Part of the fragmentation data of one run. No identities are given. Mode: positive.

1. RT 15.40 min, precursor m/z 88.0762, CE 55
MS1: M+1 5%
65.9583,0.007
70.0659,0.051
88.0763,1.000

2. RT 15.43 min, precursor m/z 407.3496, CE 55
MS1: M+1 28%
55.0553,0.110
65.9281,0.098
65.9414,0.107
179.0862,0.141
202.0609,0.187
202.0699,1.000
205.9303,0.102
240.9178,0.111
296.0028,0.106
304.8770,0.580

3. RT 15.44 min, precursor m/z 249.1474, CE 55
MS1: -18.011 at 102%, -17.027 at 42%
59.9293,0.361
66.0251,0.359
67.0550,0.637
75.9025,0.373
81.0705,1.000
95.0860,0.982
104.0822,0.363
110.0719,0.412
118.0620,0.342
130.0782,0.397
211.9739,0.458

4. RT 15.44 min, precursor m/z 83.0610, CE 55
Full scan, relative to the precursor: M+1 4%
56.0503,1.000
83.0610,0.605

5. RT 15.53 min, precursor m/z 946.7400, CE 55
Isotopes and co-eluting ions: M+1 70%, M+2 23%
147.1173,0.031
233.0370,0.035
251.0466,0.134
327.0780,1.000
328.0812,0.064
383.1406,0.562
384.1451,0.036
439.2034,0.424
440.2075,0.040
495.2658,0.144

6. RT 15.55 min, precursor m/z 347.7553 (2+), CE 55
57.0707,1.000
67.0550,0.343
69.0707,0.386
81.0706,0.473
95.0861,0.455
99.8033,0.284
190.2983,0.275
205.1378,0.425
205.1489,0.504
304.8650,0.347
323.3211,0.278
352.5663,0.268
357.7918,0.249
573.9101,0.243
579.6952,0.304
590.7172,0.273
643.5016,0.291
679.0026,0.247

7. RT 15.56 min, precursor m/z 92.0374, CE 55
52.0190,1.000
59.9310,0.349
62.9298,0.152
65.0393,0.237
66.0218,0.168
89.0025,0.868

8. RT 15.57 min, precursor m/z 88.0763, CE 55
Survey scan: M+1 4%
56.0504,0.005
56.9540,0.005
66.0824,0.005
70.0659,0.037
88.0764,1.000

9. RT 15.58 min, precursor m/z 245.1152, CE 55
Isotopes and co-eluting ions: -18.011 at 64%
61.0066,0.901
79.9442,0.802
85.0518,0.979
108.0561,0.790
120.0812,0.964
125.1198,0.945
154.0746,0.873
175.9283,0.863
199.9624,1.000
204.9976,0.781

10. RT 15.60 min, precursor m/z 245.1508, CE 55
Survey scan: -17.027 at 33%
55.9691,0.639
60.0266,0.693
79.8902,0.581
120.0811,1.000
136.0871,0.847
143.0315,0.747
197.0195,0.626
212.8652,0.698

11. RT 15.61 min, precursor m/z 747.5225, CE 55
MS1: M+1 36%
85.0767,1.000
90.9558,0.087
94.9066,0.100
118.0021,0.090
253.0971,0.092
304.8618,0.218
304.8820,0.163
327.0788,0.119
330.3994,0.088
389.7430,0.097
413.6761,0.098
454.1210,0.102

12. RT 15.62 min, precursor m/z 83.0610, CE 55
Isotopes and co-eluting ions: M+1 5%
56.0503,1.000
83.0611,0.628

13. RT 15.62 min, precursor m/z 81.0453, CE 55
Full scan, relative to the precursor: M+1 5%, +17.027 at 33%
54.0347,1.000
79.0549,0.037
81.0454,0.544

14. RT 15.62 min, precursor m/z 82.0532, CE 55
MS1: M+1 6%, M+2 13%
54.0347,0.094
56.0503,1.000

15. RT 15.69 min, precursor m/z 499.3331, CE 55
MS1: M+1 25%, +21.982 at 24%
57.0707,0.295
81.0678,0.040
111.0882,0.036
147.1169,0.045
171.0142,0.052
179.0857,0.051
181.0419,0.078
199.0522,0.047
202.8263,0.144
202.8382,0.095
203.2272,0.038
271.0592,0.036
275.0833,1.000
276.0867,0.077
304.8657,0.119
331.1460,0.664
332.1500,0.058
387.2087,0.224

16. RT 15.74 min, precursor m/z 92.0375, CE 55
52.0191,0.784
59.9311,0.419
60.9619,0.102
62.9299,0.116
65.0394,0.196
67.0127,0.095
89.0025,1.000

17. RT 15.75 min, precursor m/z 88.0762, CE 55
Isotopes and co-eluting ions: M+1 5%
70.0659,0.050
88.0763,1.000

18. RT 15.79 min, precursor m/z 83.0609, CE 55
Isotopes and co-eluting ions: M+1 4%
56.0503,1.000
83.0610,0.613

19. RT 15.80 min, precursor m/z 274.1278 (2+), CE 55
57.0707,0.248
67.0550,0.131
69.0706,0.115
81.0704,0.208
93.0704,0.244
95.0860,0.152
107.0858,0.151
121.1013,0.182
135.1168,0.151
178.0780,0.674
179.0858,1.000
180.0891,0.220
202.2541,0.298
241.0157,0.554
250.0160,0.147
252.0316,0.407
254.0247,0.158
304.8723,0.277

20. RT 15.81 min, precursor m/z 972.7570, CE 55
91.0549,0.040
147.1171,0.034
233.0366,0.034
251.0467,0.149
327.0780,1.000
328.0814,0.068
383.1407,0.461
384.1437,0.045
439.2035,0.326
495.2666,0.110

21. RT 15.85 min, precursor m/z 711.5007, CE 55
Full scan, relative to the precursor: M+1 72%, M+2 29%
57.0707,0.854
61.0293,0.695
69.0341,0.463
71.0862,0.432
73.0290,0.458
81.0344,0.401
81.0705,0.575
85.0289,0.717
85.1018,0.354
91.0395,0.462
95.0861,0.709
97.0287,0.779
178.0778,1.000
179.0860,0.788
292.2628,0.517
375.3927,0.344
512.5112,0.372
615.9426,0.371

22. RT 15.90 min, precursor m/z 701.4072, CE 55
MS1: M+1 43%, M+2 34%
58.8940,0.126
58.9053,0.141
66.0065,0.158
91.0579,0.148
126.0555,0.112
178.0780,1.000
179.0858,0.940
205.8306,0.114
225.0430,0.318
304.8691,0.150
424.8978,0.128
450.4101,0.136
552.7258,0.146
681.9620,0.148

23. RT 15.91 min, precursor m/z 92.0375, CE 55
52.0191,1.000
59.9310,0.542
60.8912,0.138
65.0393,0.336
72.8770,0.130
77.0851,0.130
86.9419,0.198
89.0025,0.823

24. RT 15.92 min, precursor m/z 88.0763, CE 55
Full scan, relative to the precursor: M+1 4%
70.0659,0.045
88.0763,1.000

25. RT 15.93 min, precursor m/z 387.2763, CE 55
57.0707,1.000
67.0550,0.701
71.0862,0.606
74.0987,0.320
81.0705,0.488
95.0859,0.423
105.0703,0.369
115.9208,0.320
127.1265,0.323
164.9847,0.759
165.0702,0.530
166.9850,0.648
174.9897,0.356
204.7727,0.669
204.7841,0.520
285.2349,0.354
304.8650,0.427
304.8819,0.473

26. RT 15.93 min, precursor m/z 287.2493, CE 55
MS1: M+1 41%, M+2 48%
57.0343,0.617
57.0706,1.000
58.0741,0.718
70.0741,0.357
71.0862,0.611
72.0896,0.433
81.0704,0.472
95.0861,0.321
97.0926,0.392
99.9870,0.265
166.0606,0.302
169.9172,0.342
175.0155,0.739
199.8250,0.258
229.9116,0.289
257.0351,0.252

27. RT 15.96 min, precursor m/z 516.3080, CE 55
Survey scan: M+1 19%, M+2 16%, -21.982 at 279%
55.0552,0.038
67.0550,0.056
80.9399,0.038
81.0705,0.043
95.0861,0.044
96.0927,0.040
109.0448,0.041
127.0870,0.041
138.8503,0.037
178.0779,0.523
179.0858,1.000
180.0885,0.054
194.8639,0.042
233.0614,0.040
304.7871,0.040
304.8718,0.107
453.0753,0.039
511.5508,0.044

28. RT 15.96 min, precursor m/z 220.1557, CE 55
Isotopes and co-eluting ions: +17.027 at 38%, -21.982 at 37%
56.9656,0.595
60.8873,0.349
81.0705,0.667
93.0707,0.441
95.0609,0.481
107.0859,0.306
109.0767,0.512
110.0716,0.497
121.8729,0.337
122.0719,0.343
123.0923,0.302
136.0872,0.363
137.0823,0.486
148.0288,0.284
161.0831,0.473
167.8774,0.316
175.9348,0.274
203.1434,1.000

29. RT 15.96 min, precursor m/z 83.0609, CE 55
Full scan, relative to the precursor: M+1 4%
56.0503,1.000
83.0611,0.469

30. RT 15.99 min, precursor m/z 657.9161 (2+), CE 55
106.9878,0.043
178.0779,0.608
179.0858,1.000
180.0891,0.143
285.1597,0.095

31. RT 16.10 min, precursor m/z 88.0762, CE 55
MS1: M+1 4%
70.0659,0.048
70.9817,0.006
76.1003,0.006
88.0763,1.000

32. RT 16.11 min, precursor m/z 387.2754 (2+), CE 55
55.0551,0.153
57.0707,1.000
67.0551,0.363
71.0863,0.708
81.0705,0.385
83.0862,0.153
85.1018,0.368
95.0861,0.445
131.0003,0.154
146.9741,0.326
158.9952,0.145
164.9847,0.802
166.9851,0.866
174.9903,0.257
189.0055,0.201
204.9155,0.173
204.9265,0.158
208.9958,0.340

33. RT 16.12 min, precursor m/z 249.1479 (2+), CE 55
55.0551,0.149
56.7673,0.108
67.0550,0.678
69.0706,0.192
71.2727,0.100
74.2596,0.104
74.2751,0.125
74.3290,0.098
81.0705,0.690
83.0861,0.161
95.0861,1.000
109.1015,0.318
110.0715,0.143
116.9722,0.095
203.3060,0.305
203.3175,0.163
304.8720,0.377
336.2886,0.100

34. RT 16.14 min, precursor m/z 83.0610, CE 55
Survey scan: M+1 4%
56.0503,1.000
83.0611,0.508

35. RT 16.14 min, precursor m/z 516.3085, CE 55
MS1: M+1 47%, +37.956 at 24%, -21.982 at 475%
71.0861,0.032
81.0705,0.034
95.0860,0.040
178.0779,0.549
179.0858,1.000
180.0891,0.082
304.8754,0.033
402.2614,0.031
437.4685,0.036
477.2585,0.031

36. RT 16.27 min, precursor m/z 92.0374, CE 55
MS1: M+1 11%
52.0190,1.000
59.9309,0.197
63.0646,0.165
65.0393,0.308
84.9331,0.134
89.0025,0.368

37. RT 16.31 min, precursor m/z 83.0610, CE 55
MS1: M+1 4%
56.0503,1.000
83.0610,0.647

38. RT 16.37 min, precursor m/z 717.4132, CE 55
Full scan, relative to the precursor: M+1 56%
95.0858,0.923
178.0773,0.757
179.0850,1.000
197.7800,0.587
369.9313,0.730
412.3386,0.627
440.0570,0.621
498.3025,0.827
570.9886,0.668
703.9889,0.627

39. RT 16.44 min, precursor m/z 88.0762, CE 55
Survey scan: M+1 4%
61.0305,0.006
70.0659,0.047
88.0763,1.000

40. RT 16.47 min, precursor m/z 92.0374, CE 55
50.9772,0.109
52.0191,1.000
59.9311,0.115
62.9299,0.139
65.0394,0.144
89.0025,0.398

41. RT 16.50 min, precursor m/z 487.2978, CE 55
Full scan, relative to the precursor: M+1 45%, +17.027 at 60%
57.0707,0.302
60.9820,0.042
60.9976,0.040
60.9994,0.045
69.0708,0.041
81.0706,0.044
165.0700,0.040
183.0809,0.106
211.9839,0.042
245.3074,0.033
263.0469,1.000
264.0504,0.061
319.1093,0.205
466.0470,0.036
475.8006,0.035

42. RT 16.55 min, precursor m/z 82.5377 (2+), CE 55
55.0551,0.031
56.0503,1.000
71.0299,0.034

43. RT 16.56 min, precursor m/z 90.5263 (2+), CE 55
57.9356,0.111
72.9378,0.067
87.0046,0.081
88.0048,0.350
89.0025,0.054
97.0101,0.240
98.0077,0.079
98.9618,0.053
99.5128,0.108
113.9641,0.266
115.9645,1.000
116.9722,0.401
117.9598,0.240
118.9677,0.081
131.9744,0.083
133.9749,0.264
135.9703,0.055
156.9908,0.111

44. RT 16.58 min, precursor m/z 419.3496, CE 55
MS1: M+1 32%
57.0758,0.306
76.9150,0.297
82.0990,0.350
84.9603,0.564
88.0841,0.367
88.1252,0.276
144.0704,0.343
149.0239,0.419
162.1357,0.298
179.0859,0.586
185.9798,0.297
205.8705,1.000
285.3054,0.341
304.8639,0.397
304.8806,0.575
392.2852,0.370

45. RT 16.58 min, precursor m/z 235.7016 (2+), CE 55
55.0550,1.000
56.5561,0.317
57.0707,0.525
60.9049,0.282
60.9110,0.311
67.0549,0.643
68.3428,0.242
69.0707,0.629
81.0705,0.798
95.0861,0.586
97.1014,0.320
129.6561,0.234
167.9937,0.287
179.1069,0.350
358.3788,0.243
386.6570,0.322
401.2583,0.234
411.9522,0.251

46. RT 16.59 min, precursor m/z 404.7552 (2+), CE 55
57.0707,0.503
129.0186,0.189
147.1170,1.000
179.0859,0.087
207.7412,0.113
271.0584,0.164
289.0688,0.540
290.0708,0.108
295.0956,0.263
347.0902,0.191
365.1003,0.449
366.1025,0.112
374.2900,0.086
376.3065,0.293
377.3086,0.134
421.1630,0.203
477.2256,0.143
478.2310,0.085

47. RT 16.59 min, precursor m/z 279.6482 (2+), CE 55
55.0550,0.089
56.9656,0.077
57.0706,0.097
67.0550,0.102
69.0706,0.084
81.0706,0.164
83.0862,0.065
84.9602,0.043
95.0860,0.102
97.1015,0.042
149.0235,1.000
150.0266,0.060
178.0780,0.557
179.0859,0.772
180.0892,0.077
209.0392,0.048
324.2213,0.215
325.2235,0.044

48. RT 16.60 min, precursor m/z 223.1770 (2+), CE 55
55.0551,0.241
56.9656,0.489
57.0708,0.249
69.0707,0.297
134.9991,0.359
155.9749,0.253
162.9940,0.398
176.9342,0.282
190.9888,0.718
194.9444,0.268
202.6643,0.366
203.7818,0.455
211.6692,0.502
218.9838,0.288
220.6744,0.346
223.1772,0.264
225.0431,1.000
227.0226,0.423

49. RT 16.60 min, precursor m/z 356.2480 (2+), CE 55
56.4028,0.333
56.9655,0.539
57.0707,1.000
60.8123,0.473
68.5366,0.352
71.0861,0.401
79.8706,0.301
81.0706,0.346
95.0861,0.341
133.0346,0.881
145.0495,0.332
180.0899,0.356
213.9616,0.305
278.6544,0.298
305.2175,0.500
313.7858,0.307
319.2325,0.408
613.5120,0.307

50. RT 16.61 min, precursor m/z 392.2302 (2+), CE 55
57.0707,0.210
71.0862,0.057
121.0288,0.037
147.1169,0.323
149.0235,1.000
150.0266,0.106
230.9730,0.046
248.9835,0.058
287.0359,0.199
305.0462,0.452
306.0497,0.039
310.0517,0.037
311.0720,0.042
323.0574,0.037
361.1096,0.036
419.1306,0.037
475.1921,0.043
567.2763,0.038

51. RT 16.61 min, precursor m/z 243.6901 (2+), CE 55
55.0551,0.206
56.9656,0.559
57.0707,0.433
69.0707,0.174
84.9602,0.405
171.6195,0.145
192.9869,0.117
202.0385,0.130
202.6640,0.501
211.6690,1.000
212.1707,0.216
220.6743,0.962
221.1759,0.194
223.1774,0.342
229.6799,0.164
232.1824,0.442
232.6842,0.114
324.2208,0.097

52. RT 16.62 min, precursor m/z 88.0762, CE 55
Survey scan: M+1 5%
61.0919,0.005
70.0659,0.049
81.1043,0.008
88.0763,1.000

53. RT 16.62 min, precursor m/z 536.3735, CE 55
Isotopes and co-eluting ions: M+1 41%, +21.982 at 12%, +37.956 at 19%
56.0503,0.040
57.0707,0.032
69.0707,0.035
95.0861,0.035
178.0778,0.488
179.0857,1.000
180.0894,0.076
268.2999,0.033
273.0436,0.043
282.2794,0.044
284.2950,0.050

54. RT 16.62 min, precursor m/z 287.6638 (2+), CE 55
56.9656,0.184
57.0344,0.044
57.0707,0.104
58.0740,0.053
69.0706,0.044
71.0862,0.055
71.1893,0.033
72.0896,0.038
84.0895,0.032
84.9603,0.040
128.9734,0.032
178.0779,0.675
179.0859,1.000
180.0889,0.175
282.1740,0.040
284.1895,0.100
340.2526,0.245
358.2641,0.032

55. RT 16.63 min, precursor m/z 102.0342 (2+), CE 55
57.2465,0.334
59.0611,1.000
62.5110,0.320
65.6448,0.384
65.7491,0.411
65.7618,0.300
71.0868,0.450
71.2375,0.441
74.0788,0.327
74.3297,0.389
77.5254,0.371
118.6730,0.286
154.6357,0.373
177.1872,0.401
177.2046,0.347
187.5597,0.324
198.5151,0.316

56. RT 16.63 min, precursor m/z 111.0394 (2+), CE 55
68.0502,0.212
68.9831,0.170
69.0455,0.137
70.0659,1.000
74.1842,0.125
81.2218,0.122
86.9934,0.496
87.9940,0.142
88.0047,0.283
94.7163,0.128
97.0101,0.233
100.0249,0.399
105.0036,0.619
106.0047,0.220
115.9645,0.189
128.0194,0.152
174.0273,0.125
207.4969,0.252

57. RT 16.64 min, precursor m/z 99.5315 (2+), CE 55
58.0296,1.000
65.0500,0.128
69.0343,0.688
71.0499,0.258
71.1134,0.156
71.3205,0.162
74.1469,0.154
74.2485,0.131
77.4598,0.142
82.0658,0.335
84.4670,0.145
84.6708,0.130
93.7327,0.133
113.6930,0.132
154.1880,0.121
154.9190,0.139
178.0575,0.135
195.1767,0.123

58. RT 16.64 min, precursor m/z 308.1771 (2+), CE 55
56.9656,0.126
178.0779,0.522
179.0858,1.000
180.0891,0.108
322.2408,0.035
340.2524,0.472
341.2560,0.065
358.2636,0.062

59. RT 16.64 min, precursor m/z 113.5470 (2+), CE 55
56.9656,0.213
63.2997,0.092
68.0502,0.183
69.0706,0.306
70.0658,0.201
71.9410,0.378
71.9526,0.229
72.0815,0.394
72.9379,1.000
77.4828,0.112
79.0549,0.502
83.0611,0.119
85.0767,0.092
90.9483,0.525
91.0580,0.153
95.0607,0.104
96.0812,0.486
97.0653,0.172

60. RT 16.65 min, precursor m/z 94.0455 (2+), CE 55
51.4451,0.232
63.3469,0.227
65.8549,0.248
68.5149,0.268
68.5284,0.271
71.0298,1.000
71.3417,0.254
71.3633,0.266
77.5412,0.273
80.0349,0.389
81.0023,0.227
112.9738,0.230
123.5093,0.219
123.9984,0.222
125.6850,0.243
141.9641,0.222
142.9260,0.221
167.3108,0.233

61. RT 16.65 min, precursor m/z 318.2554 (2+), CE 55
55.0551,0.138
56.9656,0.619
57.0707,0.394
67.0550,0.539
69.0706,0.140
81.0705,1.000
83.0862,0.135
93.0705,0.112
95.0861,0.812
109.1016,0.395
123.1173,0.122
178.0780,0.199
178.6277,0.133
179.0860,0.456
180.0891,0.112
202.1474,0.137
202.1587,0.321
304.8704,0.282

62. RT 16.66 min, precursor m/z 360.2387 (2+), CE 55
55.0550,0.209
56.9656,1.000
57.0707,0.725
67.0548,0.184
71.0863,0.298
81.0705,0.403
84.9602,0.542
95.0859,0.227
98.9757,0.335
105.0703,0.440
109.1017,0.188
119.0857,0.293
129.0184,0.338
145.0498,0.198
178.0777,0.181
179.0858,0.432
209.2725,0.273
333.2484,0.565

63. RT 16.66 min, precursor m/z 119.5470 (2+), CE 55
55.7642,0.085
56.9655,0.098
59.0694,0.123
60.0771,0.147
65.7401,0.079
68.3976,0.080
71.1997,0.083
77.4083,0.085
80.8703,0.087
84.9603,0.131
88.1739,0.089
91.0548,1.000
93.0452,0.157
103.0548,0.132
117.5142,0.092
148.5762,0.085
170.7671,0.078
206.2922,0.156

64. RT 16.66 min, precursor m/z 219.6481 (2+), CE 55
56.9656,0.990
57.0707,0.312
81.0706,0.291
84.9604,0.527
88.9532,0.267
95.0861,0.234
149.0124,0.812
162.9209,0.273
167.0229,0.318
174.0249,0.292
178.0779,0.498
179.0858,1.000
180.9313,0.552
192.0332,0.757
198.9415,0.271
202.9532,0.396
203.1432,0.810
210.0440,0.324

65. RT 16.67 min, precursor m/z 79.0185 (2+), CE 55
56.5979,0.112
56.9656,1.000
65.4967,0.099
65.5895,0.100
65.5930,0.100
66.6773,0.108
68.1557,0.095
76.5159,0.455
79.0219,0.184
85.5212,0.129
88.2408,0.107
95.0498,0.225
106.7452,0.096
107.4995,0.099
108.9093,0.102
116.9721,0.096
121.2671,0.116
147.6388,0.102

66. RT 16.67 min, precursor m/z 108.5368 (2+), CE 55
53.6928,0.200
56.0503,0.211
56.9657,0.232
64.3129,0.208
65.6643,0.206
67.0298,0.260
67.0550,0.452
67.9357,0.205
68.0503,0.941
68.1822,0.298
80.6237,0.219
81.0454,0.704
81.0706,0.253
82.0659,0.492
93.0579,1.000
100.0248,0.245
153.2231,0.201
205.3892,0.738

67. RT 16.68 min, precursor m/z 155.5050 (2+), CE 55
56.9656,0.354
70.0658,0.085
72.0815,0.370
72.9379,1.000
73.0766,0.087
90.9482,0.405
98.0718,0.476
103.0244,0.112
112.0874,0.251
113.0951,0.092
113.9641,0.714
114.1030,0.655
131.9744,0.260
131.9967,0.148
146.0663,0.119
150.0074,0.114
204.6034,0.123
304.8723,0.085

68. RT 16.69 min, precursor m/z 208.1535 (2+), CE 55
55.0551,0.157
56.9656,0.469
67.0550,0.167
69.0706,0.146
84.9604,0.492
115.9643,0.223
117.9598,1.000
118.9677,0.259
135.9702,0.285
153.0699,0.195
156.5963,0.135
158.0664,0.348
158.9863,0.147
176.0771,0.133
179.0855,0.183
181.0650,0.466
196.6458,0.271
205.6508,0.133

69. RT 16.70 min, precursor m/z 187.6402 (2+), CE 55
56.9656,0.308
84.9604,0.193
86.9563,0.159
88.0221,0.212
100.0249,0.127
116.9521,0.136
118.0352,1.000
118.9677,0.545
119.9755,0.252
128.0195,0.166
136.0455,0.339
141.0510,0.183
146.0299,0.638
158.9280,0.144
159.0616,0.111
164.0405,0.122
176.9385,0.208
182.0235,0.160

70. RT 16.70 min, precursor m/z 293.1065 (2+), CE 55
56.9656,0.087
84.9604,0.055
178.0778,0.764
179.0858,1.000
180.0891,0.137
183.0441,0.088
185.0597,0.051
201.0546,0.036
203.0704,0.290
203.3477,0.055
221.0812,0.093
226.0862,0.038
229.0498,0.055
241.0534,0.039
273.0423,0.047
304.8690,0.043

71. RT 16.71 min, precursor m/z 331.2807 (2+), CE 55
56.9656,0.579
57.0707,0.597
69.0706,0.214
71.0863,0.157
77.0090,0.225
81.0705,0.254
84.9603,0.533
95.0859,0.177
100.0247,0.210
102.9707,0.155
118.0351,0.185
176.9387,0.224
178.0778,0.672
179.0861,1.000
180.0888,0.236
206.9620,0.196
282.1912,0.167
344.2652,0.185

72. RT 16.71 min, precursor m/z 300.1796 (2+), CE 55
56.9656,0.103
84.9603,0.059
178.0779,0.525
179.0858,1.000
180.0890,0.101
202.3057,0.045
306.2102,0.033
324.2212,0.256
325.2238,0.042
326.2267,0.032

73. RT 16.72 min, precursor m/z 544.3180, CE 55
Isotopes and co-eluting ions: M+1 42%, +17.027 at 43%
56.9656,0.898
67.0550,0.221
84.9604,0.638
89.9564,0.214
92.9868,0.217
130.9333,0.271
158.9281,0.558
176.9389,0.577
178.0780,0.693
179.0865,1.000
194.9496,0.357
204.9333,0.407
211.9784,0.240
232.9284,0.672
304.8809,0.235
313.2035,0.236
332.2123,0.227
356.0753,0.225

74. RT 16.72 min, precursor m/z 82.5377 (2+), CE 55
56.0503,0.281
56.9656,1.000
58.5054,0.068
67.5106,0.190
71.0297,0.092
76.5158,0.073
79.0184,0.088
80.0349,0.057
100.0249,0.051

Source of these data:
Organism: Bacteroides fragilis
Mass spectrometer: Thermo Q-Exactive HF
Method: Fmoc-derivatization-LC-HRMS
Material: microbial cells
Time: 24 h
Treatment: 13C-labelled inulin tracer
Strain: ATCC 25285
Sample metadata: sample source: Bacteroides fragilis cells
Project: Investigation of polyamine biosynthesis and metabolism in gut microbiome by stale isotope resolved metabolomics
